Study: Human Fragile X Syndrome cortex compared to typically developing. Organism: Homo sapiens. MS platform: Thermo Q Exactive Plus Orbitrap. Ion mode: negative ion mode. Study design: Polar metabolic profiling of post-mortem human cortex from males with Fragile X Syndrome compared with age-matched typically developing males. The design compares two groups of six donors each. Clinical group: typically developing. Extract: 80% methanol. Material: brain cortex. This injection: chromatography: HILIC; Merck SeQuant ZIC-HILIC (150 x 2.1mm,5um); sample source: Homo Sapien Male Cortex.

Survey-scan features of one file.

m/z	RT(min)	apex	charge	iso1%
630.005	1.65	4.3e4	3	116
283.101	1.65	4.0e4	-	-
924.489	1.66	3.4e5	2	104
611.317	1.66	3.0e5	3	97
103.669	1.66	2.6e5	-	-
903.465	1.66	2.0e5	2	103
102.112	1.66	1.6e5	-	-
958.519	1.66	1.5e5	2	89
932.073	1.66	1.4e5	2	60
337.133	1.66	1.2e5	1	20
327.164	1.66	1.0e5	-	-
307.159	1.66	8.9e4	-	-
928.472	1.66	6.9e4	-	-
965.527	1.66	6.5e4	2	83
367.159	1.66	6.3e4	-	-
105.059	1.66	6.0e4	-	-
341.180	1.66	5.9e4	1	22
952.013	1.66	5.5e4	-	-
313.148	1.66	5.4e4	-	-
299.259	1.66	4.8e4	-	-
437.268	1.66	4.4e4	-	-
232.877	1.66	4.4e4	-	-
233.002	1.66	4.3e4	-	-
136.996	1.66	3.9e4	-	-
859.477	1.66	3.2e4	-	-
97.149	1.66	3.1e4	-	-
283.138	1.66	3.1e4	-	-
621.330	1.67	3.6e5	3	59
281.143	1.67	7.7e4	-	-
510.293	1.67	7.0e4	-	-
585.306	1.67	6.7e4	1	29
481.258	1.67	5.9e4	1	28
608.321	1.67	4.4e4	-	-
399.680	1.67	3.8e4	-	-
507.273	1.67	3.6e4	-	-
597.306	1.69	3.4e5	-	-
103.499	1.69	3.3e5	-	-
926.487	1.69	1.8e5	2	88
269.131	1.69	1.1e5	1	20
270.208	1.69	1.0e5	-	-
935.010	1.69	9.0e4	-	-
248.582	1.69	8.7e4	-	-
342.265	1.69	6.1e4	-	-
269.085	1.69	5.6e4	-	-
745.700	1.69	5.1e4	-	-
75.007	1.69	4.4e4	-	-
268.138	1.69	4.1e4	-	-
260.638	1.69	4.1e4	-	-
313.239	1.69	4.1e4	-	-
312.156	1.69	2.9e4	-	-
303.145	1.69	9.9e4	1	12
453.177	1.69	6.6e4	-	-
279.614	1.69	5.3e4	-	-
283.192	1.69	4.7e4	-	-
287.106	1.69	4.7e4	-	-
251.096	1.69	4.5e4	-	-
351.218	1.69	3.8e4	-	-
295.137	1.69	3.6e4	-	-
630.674	1.69	3.0e4	-	-
569.273	1.71	2.1e5	-	-
252.074	1.71	2.0e5	-	-
236.096	1.71	1.8e5	-	-
940.501	1.71	1.6e5	2	70
92.024	1.71	1.3e5	-	-
369.174	1.71	1.3e5	1	19
960.530	1.71	9.5e4	-	-
147.067	1.71	8.4e4	-	-
920.995	1.71	7.1e4	-	-
241.181	1.71	5.9e4	-	-
284.223	1.71	5.1e4	-	-
243.116	1.71	4.6e4	-	-
816.457	1.71	4.4e4	-	-
595.290	1.71	3.2e4	-	-
480.310	1.72	2.8e5	-	-
452.279	1.72	1.8e5	-	-
523.288	1.72	1.2e5	-	-
233.155	1.72	9.0e4	1	13
249.149	1.72	7.3e4	-	-
221.154	1.72	6.0e4	-	-
555.274	1.72	4.4e4	-	-
341.143	1.72	3.8e4	-	-
311.223	1.72	3.7e4	-	-
393.055	1.72	3.5e4	-	-
101.998	1.74	1.7e5	-	-
238.078	1.74	1.5e5	-	-
103.611	1.74	1.3e5	-	-
598.309	1.74	1.2e5	-	-
271.228	1.74	1.1e5	1	23
123.055	1.74	1.1e5	-	-
183.138	1.74	8.7e4	-	-
244.138	1.74	6.9e4	-	-
254.623	1.74	6.6e4	-	-
164.115	1.74	5.7e4	-	-
197.154	1.74	5.5e4	-	-
967.034	1.74	5.3e4	-	-
213.089	1.74	4.7e4	-	-
255.070	1.74	4.6e4	-	-
220.179	1.74	4.4e4	-	-
255.197	1.74	4.2e4	-	-
277.145	1.74	4.1e4	-	-
110.999	1.74	3.9e4	-	-
161.045	1.74	3.1e4	-	-
263.129	1.74	3.0e4	-	-
478.295	1.74	1.1e5	-	-
336.128	1.74	8.2e4	-	-
435.252	1.74	8.1e4	-	-
239.129	1.74	6.5e4	-	-
496.269	1.74	6.3e4	-	-
524.280	1.74	4.6e4	-	-
167.143	1.76	1.0e5	-	-
163.062	1.76	1.0e5	-	-
582.342	1.76	9.1e4	-	-
81.045	1.76	8.7e4	-	-
942.485	1.76	8.2e4	2	104
195.138	1.76	7.8e4	-	-
154.063	1.76	6.0e4	-	-
241.072	1.76	5.5e4	2	23
288.128	1.76	4.9e4	-	-
285.207	1.76	4.4e4	-	-
223.134	1.76	4.2e4	-	-
219.139	1.76	3.8e4	-	-
238.091	1.76	3.5e4	-	-
481.314	1.77	8.4e4	1	21
225.149	1.77	7.0e4	-	-
586.639	1.77	5.0e4	3	116
227.165	1.77	4.9e4	-	-
241.054	1.77	4.8e4	-	-
233.039	1.77	4.1e4	-	-
255.244	1.77	4.0e4	-	-
245.012	1.77	3.6e4	-	-
500.279	1.77	3.4e4	-	-
256.101	1.79	1.3e5	-	-
238.579	1.79	5.9e4	-	-
311.654	1.79	5.3e4	-	-
367.213	1.79	5.2e4	-	-
207.139	1.79	4.4e4	-	-
311.150	1.79	4.4e4	-	-
570.279	1.79	6.1e4	-	-
453.283	1.79	4.7e4	-	-
543.259	1.79	3.0e4	-	-
269.176	1.79	3.0e4	-	-
169.123	1.81	1.1e5	-	-
236.078	1.81	1.1e5	-	-
319.140	1.81	4.9e4	-	-
177.055	1.81	3.7e4	-	-
299.187	1.81	3.0e4	-	-
251.129	1.81	2.9e4	-	-
516.156	1.81	1.7e5	1	31
330.092	1.81	7.0e4	-	-
584.358	1.81	5.6e4	1	31
509.157	1.81	3.5e4	-	-
213.149	1.83	1.8e5	-	-
209.094	1.83	1.2e5	-	-
355.161	1.83	1.1e5	-	-
741.041	1.83	9.5e4	3	152
353.198	1.83	8.5e4	-	-
188.111	1.83	8.0e4	-	-
187.133	1.83	7.9e4	-	-
573.295	1.83	7.7e4	-	-
81.338	1.83	6.3e4	-	-
153.991	1.83	5.7e4	-	-
81.301	1.83	5.6e4	-	-
248.973	1.83	4.2e4	-	-
81.375	1.83	4.1e4	-	-
237.150	1.83	3.8e4	-	-
472.167	1.83	3.1e4	-	-
249.113	1.84	1.1e5	1	12
255.160	1.84	3.6e4	-	-
165.040	1.86	2.6e5	-	-
230.997	1.86	1.5e5	-	-
105.045	1.86	1.4e5	-	-
329.191	1.86	9.6e4	-	-
155.107	1.86	9.4e4	-	-
149.009	1.86	5.8e4	-	-
229.144	1.86	5.7e4	-	-
436.284	1.86	5.0e4	-	-
116.927	1.86	4.7e4	-	-
191.107	1.86	4.6e4	-	-
175.115	1.86	3.6e4	-	-
714.464	1.86	3.4e4	-	-
162.957	1.86	3.3e4	-	-
166.040	1.86	3.0e4	-	-
499.294	1.86	2.6e5	1	11
241.145	1.86	6.2e4	-	-
406.148	1.86	5.7e4	-	-
274.112	1.86	3.3e4	-	-
145.051	1.88	2.8e5	-	-
91.029	1.88	2.5e5	-	-
130.040	1.88	2.0e5	-	-
148.051	1.88	1.6e5	-	-
557.330	1.88	1.4e5	1	21
159.067	1.88	1.4e5	-	-
82.040	1.88	9.9e4	-	-
329.234	1.88	4.8e4	-	-
315.175	1.88	4.2e4	-	-
225.089	1.88	4.2e4	-	-
161.045	1.88	4.2e4	-	-
383.208	1.88	4.1e4	-	-
409.236	1.89	1.9e5	1	22
395.208	1.89	1.2e5	1	30
